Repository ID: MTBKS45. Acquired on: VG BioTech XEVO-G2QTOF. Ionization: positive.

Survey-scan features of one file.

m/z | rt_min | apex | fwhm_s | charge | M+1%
289.140 | 12.53 | 4.8e2 | 1 | - | -
338.341 | 12.53 | 3.3e2 | 1 | - | -
422.305 | 12.54 | 3.6e2 | 3 | - | -
122.926 | 12.54 | 3.3e2 | 1 | - | -
170.096 | 12.54 | 4.3e2 | 2 | - | -
139.912 | 12.54 | 3.2e2 | 1 | - | -
289.144 | 12.55 | 3.3e2 | 1 | - | -
232.014 | 12.55 | 4.2e2 | 1 | - | -
217.105 | 12.55 | 4.9e2 | 5 | - | -
215.125 | 12.55 | 5.4e2 | 6 | - | -
391.285 | 12.55 | 3.2e2 | 1 | - | -
171.149 | 12.56 | 5.0e2 | 1 | - | -
289.139 | 12.56 | 3.5e2 | 1 | - | -
158.096 | 12.56 | 3.2e2 | 4 | - | -
171.145 | 12.56 | 2.9e2 | 1 | - | -
327.071 | 12.57 | 2.9e2 | 1 | - | -
375.212 | 12.57 | 6.3e2 | 4 | - | -
459.310 | 12.57 | 3.0e2 | 1 | - | -
229.141 | 12.57 | 6.3e2 | 2 | - | -
171.148 | 12.57 | 3.5e2 | 2 | - | -
170.092 | 12.57 | 3.0e2 | 1 | - | -
122.923 | 12.57 | 2.8e2 | 1 | - | -
391.281 | 12.57 | 3.0e2 | 3 | - | -
287.170 | 12.57 | 3.7e2 | 1 | - | -
130.158 | 12.58 | 5.3e2 | 3 | - | -
206.017 | 12.58 | 3.5e2 | 2 | - | -
149.025 | 12.58 | 2.8e2 | 4 | - | -
231.095 | 12.58 | 3.2e2 | 1 | - | -
233.076 | 12.58 | 2.8e2 | 1 | - | -
234.011 | 12.58 | 5.9e2 | 1 | - | -
105.954 | 12.58 | 4.7e2 | 3 | - | -
289.142 | 12.58 | 4.0e2 | 2 | - | -
162.991 | 12.58 | 2.9e2 | 2 | - | -
375.218 | 12.58 | 6.1e2 | 2 | 1 | 13
236.028 | 12.59 | 5.9e2 | 2 | - | -
192.986 | 12.59 | 5.4e2 | 2 | - | -
233.079 | 12.59 | 4.4e2 | 1 | - | -
465.333 | 12.59 | 3.9e2 | 1 | - | -
485.303 | 12.59 | 6.5e2 | 2 | - | -
170.094 | 12.59 | 3.0e2 | 2 | - | -
102.128 | 12.60 | 6.3e2 | 3 | 1 | 14
102.090 | 12.60 | 3.0e2 | 1 | - | -
204.016 | 12.60 | 3.6e2 | 1 | - | -
196.067 | 12.60 | 3.1e2 | 1 | - | -
279.097 | 12.61 | 5.7e2 | 1 | - | -
171.149 | 12.61 | 5.4e2 | 1 | - | -
273.175 | 12.61 | 3.9e2 | 1 | - | -
338.344 | 12.61 | 3.0e2 | 3 | - | -
245.115 | 12.61 | 5.1e2 | 1 | - | -
215.126 | 12.61 | 6.7e2 | 4 | - | -
103.955 | 12.61 | 4.8e2 | 2 | - | -
102.091 | 12.62 | 2.8e2 | 1 | - | -
190.992 | 12.62 | 3.8e2 | 1 | - | -
232.018 | 12.62 | 4.6e2 | 2 | - | -
368.300 | 12.63 | 3.5e2 | 2 | - | -
233.078 | 12.63 | 3.2e2 | 2 | - | -
171.151 | 12.63 | 3.2e2 | 2 | - | -
359.241 | 12.63 | 3.3e2 | 5 | - | -
170.097 | 12.64 | 3.8e2 | 2 | - | -
174.132 | 12.64 | 3.4e2 | 1 | - | -
217.105 | 12.64 | 4.6e2 | 3 | - | -
272.191 | 12.64 | 3.6e2 | 0 | - | -
591.387 | 12.64 | 3.2e2 | 0 | - | -
170.099 | 12.64 | 3.0e2 | 1 | - | -
429.247 | 12.65 | 3.1e2 | 1 | - | -
375.211 | 12.65 | 5.8e2 | 1 | - | -
173.078 | 12.65 | 3.4e2 | 1 | - | -
139.915 | 12.65 | 4.6e2 | 4 | - | -
190.913 | 12.65 | 3.1e2 | 2 | - | -
232.014 | 12.65 | 3.0e2 | 3 | - | -
262.181 | 12.65 | 2.7e2 | 1 | - | -
229.141 | 12.66 | 6.0e2 | 1 | - | -
245.116 | 12.66 | 6.7e2 | 2 | - | -
217.107 | 12.66 | 4.2e2 | 1 | - | -
375.217 | 12.67 | 6.8e2 | 2 | - | -
229.144 | 12.67 | 4.7e2 | 1 | - | -
231.098 | 12.67 | 3.4e2 | 2 | - | -
217.106 | 12.67 | 3.4e2 | 2 | - | -
289.147 | 12.68 | 4.1e2 | 1 | - | -
327.198 | 12.68 | 3.7e2 | 1 | - | -
233.080 | 12.68 | 4.2e2 | 1 | - | -
429.243 | 12.68 | 6.4e2 | 1 | 1 | 33
101.074 | 12.69 | 3.4e2 | 2 | - | -
231.101 | 12.69 | 4.1e2 | 0 | - | -
290.849 | 12.69 | 6.2e2 | 1 | - | -
429.237 | 12.69 | 5.4e2 | 1 | - | -
289.140 | 12.69 | 3.8e2 | 2 | - | -
249.205 | 12.70 | 3.1e2 | 2 | - | -
190.910 | 12.70 | 4.6e2 | 1 | - | -
280.251 | 12.71 | 3.6e2 | 1 | - | -
208.885 | 12.71 | 2.9e2 | 1 | - | -
245.115 | 12.71 | 6.1e2 | 3 | - | -
233.078 | 12.71 | 4.3e2 | 4 | - | -
249.209 | 12.71 | 3.7e2 | 2 | - | -
170.097 | 12.71 | 3.4e2 | 1 | - | -
591.385 | 12.72 | 3.0e2 | 1 | 1 | 34
408.367 | 12.72 | 3.0e2 | 2 | - | -
271.187 | 12.72 | 6.5e2 | 3 | - | -
422.299 | 12.72 | 3.1e2 | 2 | - | -
171.149 | 12.73 | 4.0e2 | 2 | - | -
280.245 | 12.73 | 2.9e2 | 1 | - | -
217.109 | 12.73 | 4.1e2 | 1 | - | -
289.144 | 12.73 | 3.8e2 | 2 | - | -
273.172 | 12.74 | 3.8e2 | 1 | - | -
190.913 | 12.74 | 5.8e2 | 4 | - | -
280.254 | 12.75 | 3.3e2 | 2 | - | -
273.162 | 12.75 | 2.8e2 | 1 | - | -
139.917 | 12.75 | 4.7e2 | 1 | - | -
229.142 | 12.75 | 4.3e2 | 3 | - | -
273.169 | 12.76 | 5.1e2 | 1 | - | -
171.153 | 12.76 | 5.5e2 | 1 | - | -
245.116 | 12.76 | 4.4e2 | 1 | - | -
750.519 | 12.76 | 4.0e2 | 3 | - | -
280.245 | 12.76 | 2.9e2 | 1 | - | -
231.101 | 12.76 | 4.7e2 | 1 | - | -
190.910 | 12.76 | 4.6e2 | 2 | - | -
290.847 | 12.76 | 4.6e2 | 1 | - | -
233.076 | 12.76 | 3.2e2 | 0 | - | -
245.120 | 12.77 | 4.3e2 | 1 | - | -
271.190 | 12.77 | 4.7e2 | 1 | - | -
174.128 | 12.77 | 4.0e2 | 1 | - | -
251.185 | 12.77 | 3.7e2 | 2 | - | -
694.499 | 12.77 | 2.8e2 | 3 | - | -
249.205 | 12.77 | 6.3e2 | 2 | - | -
422.307 | 12.77 | 3.9e2 | 1 | - | -
338.345 | 12.77 | 3.6e2 | 1 | - | -
125.972 | 12.78 | 6.0e2 | 1 | - | -
105.954 | 12.78 | 4.8e2 | 1 | - | -
161.002 | 12.78 | 3.1e2 | 1 | - | -
207.975 | 12.78 | 2.7e2 | 0 | - | -
195.125 | 12.78 | 5.9e2 | 1 | - | -
147.954 | 12.78 | 5.4e2 | 1 | - | -
132.531 | 12.78 | 5.2e2 | 1 | - | -
151.035 | 12.78 | 4.4e2 | 1 | - | -
158.097 | 12.78 | 3.3e2 | 2 | - | -
494.813 | 12.78 | 5.3e2 | 1 | - | -
101.965 | 12.78 | 3.8e2 | 1 | - | -
147.074 | 12.78 | 3.5e2 | 1 | - | -
105.109 | 12.78 | 3.2e2 | 1 | - | -
453.785 | 12.78 | 3.1e2 | 1 | - | -
382.922 | 12.78 | 3.0e2 | 1 | - | -
167.523 | 12.78 | 5.3e2 | 1 | - | -
179.994 | 12.78 | 4.1e2 | 1 | - | -
341.925 | 12.78 | 3.7e2 | 1 | - | -
110.007 | 12.78 | 3.2e2 | 2 | - | -
300.903 | 12.79 | 6.2e2 | 1 | - | -
159.008 | 12.79 | 4.0e2 | 2 | - | -
315.937 | 12.79 | 3.2e2 | 1 | - | -
202.997 | 12.79 | 6.7e2 | 1 | - | -
250.865 | 12.79 | 5.3e2 | 1 | - | -
345.922 | 12.79 | 5.1e2 | 1 | - | -
151.033 | 12.79 | 4.6e2 | 1 | - | -
244.026 | 12.79 | 3.9e2 | 1 | - | -
265.891 | 12.79 | 3.8e2 | 1 | - | -
494.820 | 12.79 | 3.6e2 | 1 | - | -
297.887 | 12.79 | 3.3e2 | 0 | - | -
274.905 | 12.79 | 3.3e2 | 1 | - | -
172.987 | 12.79 | 5.0e2 | 1 | - | -
116.071 | 12.79 | 4.3e2 | 2 | - | -
354.933 | 12.79 | 4.1e2 | 2 | - | -
167.012 | 12.79 | 3.6e2 | 1 | - | -
204.994 | 12.79 | 2.7e2 | 1 | - | -
125.987 | 12.79 | 5.6e2 | 1 | - | -
273.897 | 12.79 | 5.4e2 | 1 | - | -
102.034 | 12.79 | 5.3e2 | 1 | - | -
295.884 | 12.79 | 3.3e2 | 1 | - | -
274.899 | 12.79 | 3.1e2 | 1 | - | -
115.964 | 12.79 | 6.6e2 | 2 | - | -
290.890 | 12.79 | 4.1e2 | 1 | - | -
147.952 | 12.79 | 3.6e2 | 1 | - | -
225.992 | 12.79 | 3.5e2 | 1 | - | -
203.971 | 12.79 | 3.4e2 | 2 | - | -
147.077 | 12.80 | 6.5e2 | 1 | - | -
169.980 | 12.80 | 5.6e2 | 1 | - | -
153.996 | 12.80 | 4.7e2 | 1 | - | -
258.864 | 12.80 | 4.0e2 | 2 | - | -
165.984 | 12.80 | 3.1e2 | 1 | - | -
201.976 | 12.80 | 6.4e2 | 2 | - | -
260.890 | 12.80 | 4.4e2 | 1 | - | -
103.956 | 12.80 | 3.5e2 | 2 | - | -
284.908 | 12.80 | 3.4e2 | 0 | - | -
313.909 | 12.80 | 6.4e2 | 2 | - | -
275.893 | 12.80 | 4.3e2 | 1 | - | -
308.887 | 12.80 | 4.0e2 | 1 | - | -
285.904 | 12.80 | 3.7e2 | 1 | - | -
278.896 | 12.80 | 3.6e2 | 1 | - | -
180.970 | 12.80 | 3.4e2 | 1 | - | -
158.987 | 12.80 | 3.4e2 | 1 | - | -
272.901 | 12.80 | 2.8e2 | 1 | - | -
200.975 | 12.80 | 2.7e2 | 1 | - | -
153.984 | 12.80 | 6.2e2 | 1 | - | -
271.894 | 12.80 | 6.1e2 | 1 | - | -
132.535 | 12.80 | 3.6e2 | 1 | - | -
108.961 | 12.80 | 3.4e2 | 4 | - | -
221.994 | 12.80 | 3.2e2 | 2 | - | -
167.996 | 12.80 | 2.9e2 | 1 | - | -
305.901 | 12.80 | 2.8e2 | 2 | - | -
159.967 | 12.80 | 6.5e2 | 1 | - | -
301.898 | 12.80 | 4.2e2 | 2 | - | -
172.977 | 12.80 | 3.6e2 | 1 | - | -
421.792 | 12.80 | 2.9e2 | 1 | - | -
288.950 | 12.80 | 2.7e2 | 1 | - | -
144.979 | 12.81 | 5.3e2 | 1 | - | -
155.969 | 12.81 | 3.2e2 | 1 | - | -
142.962 | 12.81 | 5.6e2 | 2 | - | -
125.965 | 12.81 | 4.3e2 | 2 | - | -
153.995 | 12.81 | 3.7e2 | 1 | - | -
490.824 | 12.81 | 2.8e2 | 2 | - | -
158.003 | 12.81 | 6.4e2 | 3 | - | -
313.905 | 12.81 | 3.3e2 | 1 | - | -
181.987 | 12.81 | 2.9e2 | 1 | - | -
172.960 | 12.81 | 3.0e2 | 1 | - | -
183.964 | 12.81 | 5.9e2 | 2 | - | -
145.930 | 12.81 | 5.0e2 | 2 | - | -
200.978 | 12.81 | 4.7e2 | 1 | - | -
225.989 | 12.81 | 3.5e2 | 1 | - | -
494.810 | 12.81 | 3.2e2 | 0 | - | -
204.970 | 12.81 | 3.0e2 | 2 | - | -
196.997 | 12.82 | 3.2e2 | 0 | - | -
138.971 | 12.82 | 2.7e2 | 1 | - | -
153.959 | 12.82 | 5.9e2 | 1 | - | -
149.956 | 12.82 | 5.8e2 | 4 | - | -
153.983 | 12.82 | 5.6e2 | 5 | - | -
170.469 | 12.82 | 4.7e2 | 1 | - | -
184.961 | 12.82 | 4.7e2 | 2 | - | -
302.893 | 12.82 | 2.9e2 | 1 | - | -
172.956 | 12.82 | 2.9e2 | 2 | - | -
271.895 | 12.83 | 6.1e2 | 2 | - | -
301.897 | 12.83 | 4.1e2 | 1 | - | -
200.996 | 12.83 | 6.6e2 | 2 | - | -
270.886 | 12.83 | 6.2e2 | 1 | - | -
200.973 | 12.83 | 3.1e2 | 1 | - | -
127.459 | 12.83 | 3.3e2 | 2 | - | -
127.968 | 12.83 | 2.7e2 | 2 | - | -
285.896 | 12.83 | 2.7e2 | 2 | - | -
170.470 | 12.83 | 5.6e2 | 1 | - | -
276.896 | 12.83 | 3.3e2 | 1 | - | -
259.892 | 12.83 | 3.1e2 | 1 | - | -
199.975 | 12.84 | 5.8e2 | 2 | - | -
128.970 | 12.84 | 4.0e2 | 2 | - | -
130.009 | 12.84 | 3.3e2 | 3 | - | -
152.993 | 12.84 | 2.9e2 | 1 | - | -
168.484 | 12.84 | 2.7e2 | 3 | - | -
341.924 | 12.84 | 3.5e2 | 1 | - | -
112.954 | 12.84 | 2.9e2 | 1 | - | -
187.964 | 12.84 | 2.8e2 | 1 | - | -
184.964 | 12.85 | 5.4e2 | 1 | - | -
117.937 | 12.85 | 4.2e2 | 1 | - | -
187.956 | 12.85 | 4.9e2 | 1 | - | -
155.994 | 12.85 | 4.1e2 | 1 | - | -
127.460 | 12.85 | 3.8e2 | 1 | - | -
176.970 | 12.86 | 3.4e2 | 2 | - | -
117.934 | 12.86 | 3.4e2 | 1 | - | -
206.436 | 12.86 | 3.0e2 | 1 | - | -
112.957 | 12.86 | 3.6e2 | 2 | - | -
114.969 | 12.86 | 3.3e2 | 1 | - | -
330.895 | 12.86 | 3.2e2 | 1 | - | -
180.994 | 12.86 | 4.6e2 | 1 | - | -
139.966 | 12.86 | 4.9e2 | 1 | - | -
184.960 | 12.86 | 3.6e2 | 1 | - | -
146.977 | 12.86 | 4.0e2 | 1 | - | -
301.891 | 12.86 | 3.8e2 | 1 | - | -
258.863 | 12.86 | 2.8e2 | 2 | - | -
131.972 | 12.87 | 3.4e2 | 1 | - | -
303.880 | 12.87 | 6.4e2 | 1 | - | -
277.861 | 12.87 | 3.3e2 | 1 | - | -
174.954 | 12.88 | 6.1e2 | 1 | - | -
176.972 | 12.88 | 4.4e2 | 1 | - | -
146.973 | 12.88 | 3.2e2 | 1 | - | -
287.892 | 12.88 | 6.3e2 | 1 | - | -
131.932 | 12.88 | 5.8e2 | 1 | - | -
174.956 | 12.88 | 5.8e2 | 2 | - | -
303.885 | 12.88 | 5.7e2 | 6 | - | -
187.959 | 12.88 | 4.3e2 | 6 | - | -
112.521 | 12.88 | 2.8e2 | 0 | - | -
294.865 | 12.88 | 3.7e2 | 1 | - | -
139.992 | 12.88 | 3.3e2 | 1 | - | -
227.981 | 12.88 | 3.2e2 | 1 | - | -
138.993 | 12.88 | 3.0e2 | 1 | - | -
296.861 | 12.88 | 2.7e2 | 1 | - | -
328.894 | 12.88 | 5.2e2 | 1 | - | -
170.983 | 12.88 | 2.8e2 | 1 | - | -
144.985 | 12.89 | 4.3e2 | 2 | - | -
137.965 | 12.89 | 3.3e2 | 1 | - | -
160.950 | 12.89 | 5.0e2 | 1 | - | -
131.929 | 12.89 | 4.2e2 | 1 | - | -
142.956 | 12.89 | 2.8e2 | 0 | - | -
142.965 | 12.89 | 4.3e2 | 1 | - | -
320.874 | 12.89 | 5.2e2 | 2 | - | -
168.000 | 12.89 | 3.6e2 | 2 | - | -
175.954 | 12.89 | 3.2e2 | 1 | - | -
529.810 | 12.89 | 3.2e2 | 1 | - | -
512.828 | 12.90 | 4.4e2 | 2 | - | -
183.965 | 12.90 | 2.7e2 | 2 | - | -
176.956 | 12.90 | 5.4e2 | 1 | - | -
152.995 | 12.90 | 3.0e2 | 3 | - | -
512.818 | 12.90 | 5.1e2 | 1 | - | -
112.955 | 12.90 | 4.0e2 | 2 | - | -
144.982 | 12.90 | 3.7e2 | 2 | - | -
146.976 | 12.90 | 5.1e2 | 1 | - | -
138.995 | 12.90 | 4.0e2 | 2 | - | -
204.969 | 12.90 | 2.7e2 | 3 | - | -
115.964 | 12.90 | 2.7e2 | 2 | - | -
241.885 | 12.90 | 5.3e2 | 1 | - | -
170.470 | 12.90 | 4.4e2 | 1 | - | -
184.962 | 12.90 | 3.7e2 | 3 | - | -
276.896 | 12.90 | 3.3e2 | 2 | - | -
113.018 | 12.90 | 3.1e2 | 4 | - | -
131.931 | 12.91 | 2.8e2 | 1 | - | -
109.524 | 12.91 | 3.0e2 | 1 | - | -
114.968 | 12.91 | 2.8e2 | 2 | - | -
154.965 | 12.91 | 5.8e2 | 2 | - | -
143.960 | 12.91 | 5.4e2 | 3 | - | -
149.988 | 12.91 | 3.9e2 | 3 | - | -
206.435 | 12.91 | 2.8e2 | 1 | - | -
168.485 | 12.92 | 2.8e2 | 1 | - | -
303.883 | 12.92 | 6.0e2 | 3 | - | -
171.149 | 12.92 | 3.2e2 | 1 | - | -
180.991 | 12.92 | 6.3e2 | 7 | - | -
128.971 | 12.92 | 3.4e2 | 3 | - | -
131.966 | 12.92 | 3.4e2 | 1 | - | -
256.891 | 12.92 | 2.9e2 | 0 | - | -
131.971 | 12.92 | 3.1e2 | 2 | - | -
117.936 | 12.92 | 3.6e2 | 2 | - | -
494.814 | 12.92 | 2.8e2 | 0 | - | -
111.523 | 12.92 | 5.7e2 | 2 | - | -
145.933 | 12.92 | 3.9e2 | 1 | - | -
134.475 | 12.92 | 2.8e2 | 1 | - | -
276.903 | 12.92 | 2.8e2 | 1 | - | -
146.974 | 12.93 | 5.1e2 | 2 | - | -
176.974 | 12.93 | 3.9e2 | 1 | - | -
168.482 | 12.93 | 2.9e2 | 1 | - | -
178.992 | 12.93 | 3.0e2 | 2 | - | -
139.990 | 12.93 | 4.7e2 | 1 | - | -
145.930 | 12.93 | 4.1e2 | 3 | - | -
155.994 | 12.93 | 3.9e2 | 2 | - | -
223.986 | 12.93 | 3.8e2 | 1 | - | -
176.971 | 12.93 | 2.7e2 | 1 | - | -
114.972 | 12.93 | 4.0e2 | 1 | - | -
125.966 | 12.93 | 3.4e2 | 2 | - | -
155.991 | 12.93 | 2.9e2 | 1 | - | -
184.958 | 12.93 | 4.4e2 | 1 | - | -
108.961 | 12.93 | 3.2e2 | 3 | - | -
111.520 | 12.94 | 4.4e2 | 2 | - | -
408.784 | 12.94 | 3.2e2 | 1 | - | -
170.470 | 12.94 | 3.6e2 | 1 | - | -
143.963 | 12.94 | 3.1e2 | 1 | - | -
276.895 | 12.94 | 3.6e2 | 1 | - | -
246.861 | 12.94 | 4.6e2 | 1 | - | -
127.459 | 12.95 | 2.9e2 | 1 | - | -
299.895 | 12.95 | 2.7e2 | 1 | - | -
114.966 | 12.95 | 4.7e2 | 2 | - | -
143.957 | 12.95 | 4.3e2 | 1 | - | -
206.435 | 12.95 | 4.0e2 | 2 | - | -
299.914 | 12.95 | 4.0e2 | 2 | - | -
139.988 | 12.95 | 4.2e2 | 3 | - | -
241.888 | 12.95 | 2.9e2 | 1 | - | -
154.968 | 12.96 | 6.7e2 | 3 | - | -
206.433 | 12.96 | 5.1e2 | 1 | - | -
152.994 | 12.96 | 3.1e2 | 3 | - | -
155.994 | 12.96 | 2.8e2 | 1 | - | -
148.472 | 12.96 | 4.9e2 | 1 | - | -
112.518 | 12.96 | 3.9e2 | 1 | - | -
113.017 | 12.96 | 3.7e2 | 1 | - | -
408.791 | 12.96 | 3.3e2 | 2 | - | -
299.908 | 12.96 | 3.4e2 | 1 | - | -
138.993 | 12.96 | 3.3e2 | 1 | - | -
145.929 | 12.96 | 4.0e2 | 2 | - | -
176.974 | 12.96 | 3.4e2 | 2 | - | -
246.863 | 12.97 | 6.3e2 | 2 | - | -
275.886 | 12.97 | 2.8e2 | 1 | - | -
111.969 | 12.97 | 3.2e2 | 2 | - | -
275.890 | 12.97 | 4.4e2 | 1 | - | -
304.897 | 12.97 | 3.2e2 | 1 | - | -
184.961 | 12.98 | 3.0e2 | 2 | - | -
195.992 | 12.98 | 4.2e2 | 2 | - | -
114.969 | 12.98 | 4.0e2 | 2 | - | -
137.963 | 12.98 | 2.8e2 | 1 | - | -
145.986 | 12.98 | 2.9e2 | 1 | - | -
143.959 | 12.98 | 4.6e2 | 4 | - | -
259.890 | 12.98 | 3.4e2 | 1 | - | -
303.880 | 12.98 | 3.4e2 | 1 | - | -
275.896 | 12.98 | 3.3e2 | 1 | - | -
117.935 | 12.99 | 3.0e2 | 2 | - | -
206.436 | 12.99 | 3.4e2 | 1 | - | -
149.992 | 12.99 | 2.9e2 | 0 | - | -
148.470 | 12.99 | 2.8e2 | 1 | - | -
114.966 | 13.00 | 3.6e2 | 1 | - | -
304.890 | 13.00 | 3.8e2 | 4 | - | -
158.002 | 13.00 | 3.5e2 | 1 | - | -
112.955 | 13.00 | 2.8e2 | 1 | - | -
183.989 | 13.00 | 5.5e2 | 1 | - | -
176.971 | 13.00 | 4.5e2 | 2 | - | -
149.955 | 13.00 | 3.3e2 | 2 | - | -
303.886 | 13.01 | 4.5e2 | 2 | - | -
111.524 | 13.01 | 2.9e2 | 2 | - | -
111.984 | 13.01 | 2.7e2 | 2 | - | -
180.992 | 13.02 | 3.3e2 | 1 | - | -
183.988 | 13.02 | 5.1e2 | 1 | - | -
171.151 | 13.02 | 2.8e2 | 0 | - | -
